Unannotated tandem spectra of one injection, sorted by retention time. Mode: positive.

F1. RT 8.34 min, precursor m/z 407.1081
```
(325.0305 100.0)
(407.1084 61.4)
(242.9529 60.6)
(198.9633 25.1)
(281.0410 7.0)
```

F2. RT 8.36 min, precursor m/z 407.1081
```
(325.0090 100.0)
(389.1698 60.0)
(398.2304 13.8)
(390.2119 13.4)
(361.2488 9.3)
(351.1994 7.3)
(371.1791 6.9)
(379.2609 6.4)
(363.1867 6.0)
(242.9542 5.8)
```

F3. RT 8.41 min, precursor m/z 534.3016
```
(517.2394 100.0)
(516.2441 79.4)
(525.2750 33.6)
(499.2327 33.3)
(526.2208 29.8)
(490.2191 9.9)
(488.1606 9.5)
(489.3145 9.2)
(491.1902 8.4)
(498.1847 7.8)
```

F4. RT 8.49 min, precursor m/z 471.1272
```
(453.2145 100.0)
(441.2337 51.1)
(454.2057 33.0)
(401.2122 23.5)
(371.1740 19.3)
(411.2586 14.2)
(119.0659 13.3)
(452.2663 9.1)
(443.2594 8.1)
(425.2166 8.1)
```

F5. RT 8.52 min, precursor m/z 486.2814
```
(468.1913 100.0)
(469.2017 96.1)
(399.1575 30.7)
(413.1039 22.6)
(451.2227 20.7)
(477.8542 19.4)
(477.2090 14.5)
(357.1361 12.6)
(458.2088 10.4)
(450.2481 10.3)
```

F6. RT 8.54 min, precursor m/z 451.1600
```
(395.0992 100.0)
(433.1626 49.7)
(387.1873 47.2)
(394.0931 8.1)
(434.1797 7.3)
(331.1307 3.4)
(432.3658 2.5)
(442.4557 2.2)
```

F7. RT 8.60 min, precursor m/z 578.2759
```
(543.2523 100.0)
(561.2547 58.6)
(560.2732 41.4)
(265.1886 26.6)
(569.2954 16.7)
(525.2534 16.7)
(497.2634 16.2)
(239.2106 10.8)
(469.2789 9.6)
(542.3444 9.6)
```

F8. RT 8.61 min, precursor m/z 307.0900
```
(121.0275 100.0)
(307.0939 64.7)
(213.0531 55.6)
(120.0435 7.4)
(251.0449 2.9)
(214.0562 2.8)
(107.0484 2.0)
```

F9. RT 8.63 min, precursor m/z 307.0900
```
(289.1018 100.0)
(251.0489 53.3)
(237.1732 25.2)
(261.1860 24.9)
(263.1723 16.9)
(233.1543 11.8)
(279.1526 11.5)
(247.1202 10.6)
(213.0577 10.5)
(121.0763 10.5)
```

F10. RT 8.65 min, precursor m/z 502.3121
```
(484.1756 100.0)
(485.1742 93.0)
(361.2633 44.1)
(493.4328 42.6)
(472.2409 42.3)
(429.2376 23.8)
(442.2422 16.0)
(466.3631 14.2)
(467.2861 13.3)
(459.1794 11.7)
```

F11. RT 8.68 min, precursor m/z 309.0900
```
(291.1317 100.0)
(133.0219 40.6)
(158.9802 24.7)
(253.0309 20.5)
(263.1834 15.9)
(281.1661 14.9)
(292.1426 14.5)
(235.0628 11.5)
(233.1649 10.5)
(239.1010 9.3)
```

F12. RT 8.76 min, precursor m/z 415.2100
```
(119.0478 100.0)
(295.0786 29.2)
(397.1555 26.5)
(126.9582 7.7)
(277.0418 6.3)
(132.9899 5.6)
(279.1558 4.4)
(398.1890 4.2)
(91.0208 3.5)
(313.1563 3.1)
```

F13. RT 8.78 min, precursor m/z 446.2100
```
(429.1791 100.0)
(430.0845 26.4)
(428.2107 17.4)
(411.1430 11.0)
(335.0961 4.8)
(279.0976 3.0)
(402.1870 2.9)
(427.4157 2.9)
(400.1587 2.8)
(437.2169 2.2)
```

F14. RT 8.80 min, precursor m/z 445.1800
```
(429.0576 100.0)
(427.1608 73.2)
(297.0776 21.1)
(279.1313 20.4)
(428.1284 20.1)
(119.0244 17.2)
(133.0645 10.4)
(307.1208 8.9)
(311.1400 8.8)
(436.0466 8.7)
```

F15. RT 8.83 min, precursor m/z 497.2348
```
(397.1894 100.0)
(441.1395 60.6)
(479.2270 41.1)
(273.0431 25.3)
(395.1966 16.2)
(480.1632 14.3)
(469.2516 4.3)
(195.0574 4.2)
(295.0956 3.8)
(413.2773 3.6)
```

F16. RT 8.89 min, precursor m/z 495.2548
```
(395.2048 100.0)
(477.2206 85.7)
(221.0391 29.2)
(377.1722 7.5)
(347.1683 6.2)
(277.0956 5.8)
(439.1404 5.5)
(478.2024 4.0)
(219.0163 3.7)
(201.0062 2.5)
```

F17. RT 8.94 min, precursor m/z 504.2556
```
(487.2175 100.0)
(469.2000 64.5)
(486.2559 29.9)
(173.0296 28.5)
(451.2829 23.0)
(444.1976 13.2)
(495.5998 10.9)
(337.1285 9.2)
(445.2629 4.3)
(458.2672 4.3)
```

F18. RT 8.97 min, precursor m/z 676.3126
```
(659.2784 100.0)
(658.3058 93.7)
(641.3746 56.2)
(603.2038 38.5)
(657.6944 25.4)
(578.3896 13.6)
(541.2779 12.4)
(630.2906 11.8)
(491.3867 11.2)
(477.4351 10.8)
```

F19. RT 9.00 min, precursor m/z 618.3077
```
(583.2830 100.0)
(601.2522 93.1)
(600.1711 70.8)
(560.2650 19.6)
(582.4197 12.2)
(565.3509 11.0)
(507.3254 9.0)
(609.2733 8.8)
(527.2822 8.7)
(574.3345 8.3)
```

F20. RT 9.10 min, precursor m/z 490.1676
```
(472.1400 100.0)
(473.1772 43.5)
(119.0344 42.0)
(444.1442 35.1)
(427.1623 25.7)
(396.1935 25.0)
(490.1608 21.9)
(455.2141 19.2)
(133.0026 18.2)
(431.1805 15.7)
```

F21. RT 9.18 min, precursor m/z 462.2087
```
(445.1671 100.0)
(444.1564 23.3)
(427.1399 7.6)
(453.5541 5.6)
(431.2385 4.5)
(418.1958 3.3)
(416.2189 3.0)
(434.1279 2.7)
(402.2693 2.7)
(446.0251 2.4)
```

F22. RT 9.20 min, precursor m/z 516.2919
```
(499.1876 100.0)
(498.2473 96.6)
(481.2030 41.9)
(460.2377 32.9)
(429.2327 27.3)
(507.0036 26.0)
(473.1661 24.1)
(470.2405 17.4)
(486.3708 16.2)
(480.2647 15.2)
```

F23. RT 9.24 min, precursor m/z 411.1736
```
(133.0242 100.0)
(355.1427 82.2)
(393.2069 73.9)
(293.1167 72.5)
(243.0585 63.2)
(237.0601 60.5)
(277.1305 39.7)
(261.0638 21.6)
(394.2530 13.1)
(119.0436 12.8)
```

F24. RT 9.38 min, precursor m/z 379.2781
```
(265.0982 100.0)
(309.1211 59.5)
(361.1268 35.5)
(333.1716 15.2)
(303.1531 13.4)
(362.1160 11.5)
(349.1966 9.0)
(343.1406 6.7)
(233.0771 5.2)
(351.1652 4.5)
```

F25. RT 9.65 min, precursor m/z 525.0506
```
(247.1290 100.0)
(133.0632 93.7)
(107.0483 92.8)
(270.2768 80.0)
(301.0882 66.4)
(119.0846 62.3)
(329.1187 60.2)
(135.0796 59.7)
(99.0433 59.5)
(233.1488 56.6)
```

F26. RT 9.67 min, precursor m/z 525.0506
```
(507.2690 100.0)
(508.2026 48.8)
(506.3441 46.8)
(433.0446 18.8)
(489.2167 12.6)
(479.2755 11.3)
(469.1548 10.3)
(465.2354 9.5)
(490.2266 9.4)
(495.0501 9.3)
```

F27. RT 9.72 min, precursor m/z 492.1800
```
(475.2623 100.0)
(474.2563 72.9)
(483.4221 58.5)
(457.2243 26.0)
(398.2209 16.6)
(119.0125 16.0)
(446.1919 14.6)
(297.0861 14.0)
(476.0178 13.5)
(415.2320 11.2)
```

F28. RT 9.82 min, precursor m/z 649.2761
```
(576.1485 100.0)
(558.1586 97.8)
(530.1595 70.7)
(632.2807 46.9)
(512.1505 42.0)
(614.2486 38.4)
(514.2254 36.2)
(532.2154 26.6)
(588.2653 22.2)
(631.3925 19.1)
```

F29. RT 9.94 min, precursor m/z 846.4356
```
(415.1914 100.0)
(661.6436 97.2)
(432.2214 70.3)
(828.4504 44.2)
(811.4126 22.4)
(586.5905 20.8)
(507.2178 16.0)
(829.4740 15.6)
(647.6065 12.7)
(745.6113 9.3)
```

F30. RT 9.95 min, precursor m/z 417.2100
```
(119.0551 100.0)
(120.0259 73.9)
(297.0778 24.6)
(121.0178 19.8)
(296.0743 18.5)
(279.0677 8.1)
(126.9833 7.8)
(278.0882 6.3)
(295.0803 6.2)
(399.1873 6.1)
```

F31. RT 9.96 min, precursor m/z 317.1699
```
(299.1128 100.0)
(271.1197 22.1)
(261.0557 20.2)
(279.1569 15.4)
(289.1636 8.7)
(281.2219 6.6)
(210.9318 3.6)
(300.2206 3.3)
(275.1326 3.1)
(257.0978 3.0)
```

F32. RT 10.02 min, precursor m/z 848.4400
```
(830.5168 100.0)
(663.6544 94.9)
(831.4341 84.3)
(649.6395 73.0)
(813.3924 65.2)
(767.3148 34.6)
(747.5574 33.5)
(715.2902 31.4)
(829.8470 30.6)
(417.1917 27.3)
```

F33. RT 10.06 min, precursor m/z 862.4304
```
(844.3896 100.0)
(845.3991 87.3)
(827.4789 84.4)
(677.5500 78.9)
(651.5341 58.4)
(695.2830 22.4)
(818.5261 22.3)
(802.6119 21.8)
(799.3948 14.1)
(819.4288 14.1)
```

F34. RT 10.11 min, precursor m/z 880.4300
```
(665.3343 100.0)
(845.4651 43.1)
(862.4443 28.2)
(863.4855 19.7)
(450.1401 15.8)
(793.6096 9.1)
(827.4835 6.5)
(844.4441 6.0)
(695.6601 5.9)
(837.4410 4.8)
```

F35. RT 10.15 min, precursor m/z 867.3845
```
(437.1730 100.0)
(453.1573 100.0)
(849.4350 43.0)
(850.4936 24.3)
(607.5555 19.7)
(585.5447 18.8)
(832.4992 8.4)
(682.6384 6.9)
(807.4941 6.3)
(831.6035 4.7)
```

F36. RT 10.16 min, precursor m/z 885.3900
```
(283.0165 100.0)
(454.1879 30.3)
(453.1852 16.2)
(603.5316 15.7)
(455.1907 13.1)
(625.5096 7.9)
(133.0648 6.7)
(297.2677 4.1)
(787.0333 4.1)
(219.8994 3.9)
```

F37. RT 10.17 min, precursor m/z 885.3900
```
(454.1644 100.0)
(453.1623 72.8)
(455.1796 71.6)
(625.5357 32.8)
(282.9493 12.9)
(867.3530 8.4)
(603.6143 6.3)
(868.3951 4.1)
(734.3102 4.0)
(624.6164 2.8)
```

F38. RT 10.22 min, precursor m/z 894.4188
```
(894.4210 100.0)
(876.4253 88.2)
(877.4446 64.8)
(859.5035 45.7)
(283.1267 30.0)
(834.5109 17.2)
(838.3259 14.6)
(841.4398 14.5)
(709.6964 14.2)
(760.3225 13.9)
```

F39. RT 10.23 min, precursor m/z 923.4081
```
(923.3965 100.0)
(905.4459 89.1)
(773.4268 32.9)
(663.5742 25.3)
(493.1653 15.8)
(906.4739 14.4)
(495.2556 10.9)
(863.4926 10.1)
(494.2853 9.7)
(681.5723 8.8)
```

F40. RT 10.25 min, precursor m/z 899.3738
```
(881.3810 100.0)
(639.4816 74.0)
(882.4589 62.4)
(453.1907 42.7)
(864.4377 24.4)
(714.6727 23.9)
(863.3606 20.3)
(855.2932 18.5)
(283.0248 18.1)
(843.3980 15.6)
```

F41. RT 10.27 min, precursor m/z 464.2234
```
(353.0559 100.0)
(447.2130 89.8)
(446.1570 60.3)
(429.2025 58.3)
(408.1636 14.4)
(297.1012 11.3)
(420.2467 9.8)
(247.0677 9.3)
(418.2739 9.0)
(455.3150 8.1)
```

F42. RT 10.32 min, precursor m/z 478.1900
```
(432.1814 100.0)
(119.0310 74.0)
(460.2107 40.2)
(461.2123 39.4)
(120.0258 37.0)
(415.1813 36.6)
(358.0839 18.0)
(253.0866 17.4)
(251.0927 16.9)
(281.1044 12.4)
```

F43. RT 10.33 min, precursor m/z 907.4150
```
(283.0168 100.0)
(286.9878 10.9)
(625.5078 9.1)
(773.2792 8.7)
(494.3770 7.0)
(533.8526 6.9)
(516.1541 6.8)
(887.2710 6.5)
(280.7957 6.2)
(97.8760 5.9)
```

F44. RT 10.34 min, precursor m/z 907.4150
```
(647.5195 100.0)
(907.4069 49.0)
(282.9817 18.0)
(625.6066 12.3)
(889.5070 11.5)
(773.3087 10.8)
(757.3648 8.6)
(649.6328 6.8)
(286.9176 4.7)
(665.5491 4.7)
```

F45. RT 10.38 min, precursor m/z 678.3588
```
(661.4128 100.0)
(493.2647 25.7)
(660.3073 19.1)
(643.3619 9.4)
(183.9614 7.1)
(632.2621 3.3)
(642.2595 2.1)
(573.4170 2.0)
```

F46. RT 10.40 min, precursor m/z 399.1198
```
(399.1172 100.0)
(381.1979 94.1)
(119.0405 42.5)
(297.1207 32.3)
(249.0834 25.9)
(299.1112 18.7)
(187.0944 15.9)
(213.0228 11.4)
(353.1836 10.1)
(363.3075 9.8)
```

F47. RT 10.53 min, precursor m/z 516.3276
```
(499.2768 100.0)
(498.2653 36.2)
(481.2828 19.9)
(486.2328 16.4)
(375.2544 16.0)
(415.2144 13.6)
(460.2542 10.2)
(138.0062 8.9)
(470.1689 6.9)
(382.1736 6.1)
```

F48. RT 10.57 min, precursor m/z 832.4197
```
(647.6063 100.0)
(815.4415 84.2)
(797.3367 81.4)
(438.2185 61.1)
(814.4299 60.8)
(745.5157 33.2)
(437.2826 31.9)
(418.1887 24.3)
(769.3402 19.1)
(283.0699 19.1)
```

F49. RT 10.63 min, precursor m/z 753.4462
```
(339.1834 100.0)
(736.4862 95.3)
(693.4182 88.6)
(735.3414 55.5)
(437.1685 41.8)
(293.1264 31.9)
(233.0739 28.4)
(279.2338 13.4)
(718.5253 12.2)
(697.2802 10.7)
```

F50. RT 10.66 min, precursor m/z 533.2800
```
(119.0846 100.0)
(120.0879 54.2)
(133.0638 12.1)
(121.0914 7.6)
(419.2247 5.0)
(134.0672 4.5)
(533.2812 2.6)
(437.2496 2.4)
```

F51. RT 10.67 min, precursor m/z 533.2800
```
(412.1328 100.0)
(236.0724 72.1)
(413.1400 71.9)
(308.0465 70.1)
(398.1488 63.7)
(235.0724 56.6)
(307.0542 54.1)
(515.2312 44.5)
(119.0175 44.3)
(132.9896 39.1)
```

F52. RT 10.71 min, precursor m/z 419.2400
```
(120.0266 100.0)
(119.0332 86.7)
(121.0377 42.2)
(401.2058 42.1)
(298.1045 27.9)
(299.0985 20.8)
(363.1480 15.6)
(297.0929 15.2)
(283.0945 13.8)
(280.0694 8.5)
```

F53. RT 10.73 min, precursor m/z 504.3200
```
(487.2295 100.0)
(469.2054 36.5)
(486.2863 22.2)
(415.1472 21.8)
(459.2325 9.5)
(430.1547 7.7)
(419.2781 6.6)
(363.2614 6.0)
(458.1926 5.1)
(417.2590 4.6)
```

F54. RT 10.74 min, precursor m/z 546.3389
```
(529.3174 100.0)
(528.2278 45.0)
(511.2697 12.7)
(530.0519 5.3)
(415.1888 4.6)
(495.3182 3.3)
(516.4122 2.8)
(453.2418 2.2)
(293.1649 2.1)
(413.2451 2.0)
```

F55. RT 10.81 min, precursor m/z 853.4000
```
(438.1827 100.0)
(439.1980 73.2)
(437.1772 70.8)
(654.5607 7.4)
(836.5797 4.6)
(835.4604 4.4)
(834.7653 2.2)
(667.5380 2.2)
(423.1393 2.1)
```

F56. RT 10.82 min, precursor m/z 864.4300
```
(847.6349 100.0)
(653.6974 44.1)
(846.6079 30.5)
(679.5767 30.4)
(829.4975 19.8)
(773.3518 12.6)
(699.7181 10.6)
(204.1984 10.3)
(450.3552 9.8)
(604.6075 9.5)
```

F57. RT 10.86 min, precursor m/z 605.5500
```
(605.5458 100.0)
(265.2057 27.3)
(588.3476 12.6)
(267.2339 9.8)
(587.2919 8.2)
(247.1927 5.8)
(321.2330 5.5)
(531.4958 4.8)
(494.2560 3.6)
(570.2851 3.5)
```

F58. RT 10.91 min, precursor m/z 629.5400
```
(341.2770 100.0)
(342.2799 67.6)
(612.2034 44.4)
(343.2780 42.1)
(345.2409 35.4)
(271.1873 10.8)
(289.1926 10.2)
(611.2810 9.6)
(267.1832 7.3)
(573.4818 5.5)
```

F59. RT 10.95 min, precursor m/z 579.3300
```
(544.2953 100.0)
(562.3073 17.4)
(394.2004 6.1)
(544.9073 4.0)
(543.4923 3.5)
(561.3602 3.2)
(209.0729 2.9)
(393.2091 2.5)
```

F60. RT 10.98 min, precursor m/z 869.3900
```
(438.1811 100.0)
(439.2325 80.9)
(437.2169 66.4)
(454.2435 59.0)
(455.1869 38.9)
(851.5169 37.1)
(453.2407 36.2)
(852.3930 27.0)
(834.4672 12.0)
(565.4211 7.7)
```

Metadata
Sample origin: Homo sapiens
Instrument: LTQ Orbitrap Velos
Preparation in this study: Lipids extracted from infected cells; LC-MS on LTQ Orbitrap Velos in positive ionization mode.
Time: 12 h post-infection
Method: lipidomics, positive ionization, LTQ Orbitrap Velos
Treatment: icSARS-CoV delta ORF6 mutant infection
Dose: MOI 5
Strain: 2B4
Material: cells
Data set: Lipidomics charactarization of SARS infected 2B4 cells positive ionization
